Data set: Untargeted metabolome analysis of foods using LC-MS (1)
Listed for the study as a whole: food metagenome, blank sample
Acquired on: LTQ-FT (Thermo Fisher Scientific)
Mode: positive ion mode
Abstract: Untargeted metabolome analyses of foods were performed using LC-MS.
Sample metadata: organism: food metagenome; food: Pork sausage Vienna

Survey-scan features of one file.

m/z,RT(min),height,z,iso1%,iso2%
215.127,65.17,6.6e3,-,-,-
327.239,65.17,5.0e3,-,-,-
376.212,65.22,1.1e4,-,-,-
346.163,65.22,5.0e3,-,-,-
480.352,65.22,5.0e3,-,-,-
287.220,65.22,3.8e3,-,-,-
1206.585,65.27,3.6e4,1,57,-
603.795,65.27,3.5e4,2,66,-
962.236,65.27,1.2e4,-,-,-
516.971,65.27,1.0e4,-,-,-
618.360,65.27,8.2e3,-,-,-
394.300,65.27,5.1e3,-,-,-
323.127,65.31,2.2e4,1,36,-
610.567,65.31,6.2e3,-,-,-
271.189,65.31,3.8e3,-,-,-
288.289,65.36,9.4e3,-,-,-
550.387,65.36,6.5e3,-,-,-
474.283,65.41,5.3e3,-,-,-
843.094,65.47,1.4e4,-,-,-
526.312,65.47,5.9e3,-,-,-
318.228,65.47,3.8e3,-,-,-
775.279,65.53,2.6e4,-,-,-
517.716,65.53,1.3e4,-,-,-
767.320,65.53,1.2e4,-,-,-
613.262,65.53,7.8e3,-,-,-
360.238,65.53,7.1e3,-,-,-
418.221,65.53,3.6e3,-,-,-
1049.320,65.60,7.5e3,-,-,-
343.211,65.60,4.9e3,-,-,-
943.522,65.67,2.6e4,1,51,-
214.252,65.67,1.6e4,-,-,-
336.201,65.67,4.4e3,-,-,-
460.303,65.67,3.6e3,-,-,-
322.185,65.73,1.4e4,-,-,-
748.646,65.73,1.1e4,-,-,-
396.258,65.79,4.8e3,-,-,-
378.311,65.90,3.2e4,-,-,-
344.280,65.90,1.4e4,-,-,-
414.163,65.90,9.3e3,-,-,-
847.061,65.90,8.6e3,-,-,-
526.373,65.90,4.8e3,-,-,-
631.275,65.99,4.8e4,1,42,-
343.117,65.99,2.2e4,-,-,-
301.107,65.99,1.8e4,-,-,-
962.237,65.99,1.6e4,-,-,-
519.210,65.99,1.1e4,-,-,-
345.282,65.99,7.4e3,-,-,-
1127.627,65.99,7.3e3,-,-,-
323.044,66.07,2.1e4,-,-,-
183.101,66.07,1.8e4,-,-,-
328.153,66.07,1.3e4,-,-,-
392.277,66.07,7.6e3,-,-,-
518.459,66.07,6.6e3,-,-,-
286.143,66.07,3.2e3,-,-,-
298.274,66.13,8.4e4,1,23,-
375.155,66.13,2.9e4,-,-,-
854.519,66.13,1.3e4,-,-,-
415.222,66.13,1.0e4,-,-,-
229.162,66.13,5.1e3,-,-,-
378.247,66.19,7.6e3,-,-,-
313.236,66.19,7.4e3,-,-,-
440.267,66.19,7.3e3,-,-,-
405.190,66.32,5.6e4,1,25,-
518.250,66.32,2.5e4,-,-,-
1049.573,66.32,7.2e3,-,-,-
486.303,66.32,5.0e3,-,-,-
500.304,66.37,2.3e4,-,-,-
562.071,66.37,1.2e4,-,-,-
482.292,66.37,9.3e3,-,-,-
613.690,66.37,7.0e3,-,-,-
380.227,66.37,6.9e3,-,-,-
266.232,66.37,5.5e3,-,-,-
633.256,66.41,6.4e3,-,-,-
346.257,66.46,6.7e3,-,-,-
300.159,66.52,1.4e4,-,-,-
1049.079,66.52,1.0e4,-,-,-
311.221,66.52,9.6e3,-,-,-
287.221,66.52,4.9e3,-,-,-
1049.320,66.58,9.8e3,-,-,-
360.221,66.65,1.0e4,-,-,-
550.390,66.65,6.5e3,-,-,-
375.179,66.73,2.7e4,-,-,-
357.168,66.73,1.3e4,-,-,-
385.127,66.73,1.1e4,-,-,-
327.271,66.73,6.3e3,-,-,-
403.233,66.79,7.8e4,1,22,-
579.342,66.79,2.6e4,-,-,-
516.967,66.85,8.3e3,-,-,-
321.217,66.85,6.1e3,-,-,-
422.256,66.85,4.9e3,-,-,-
474.274,66.91,5.6e3,-,-,-
325.196,66.91,3.8e3,-,-,-
298.274,66.95,2.1e4,-,-,-
357.245,66.95,1.3e4,-,-,-
1048.826,66.95,1.2e4,-,-,-
246.112,66.95,1.1e4,-,-,-
604.348,66.95,6.0e3,-,-,-
242.284,67.01,1.4e4,-,-,-
561.190,67.01,1.1e4,-,-,-
391.175,67.01,6.8e3,-,-,-
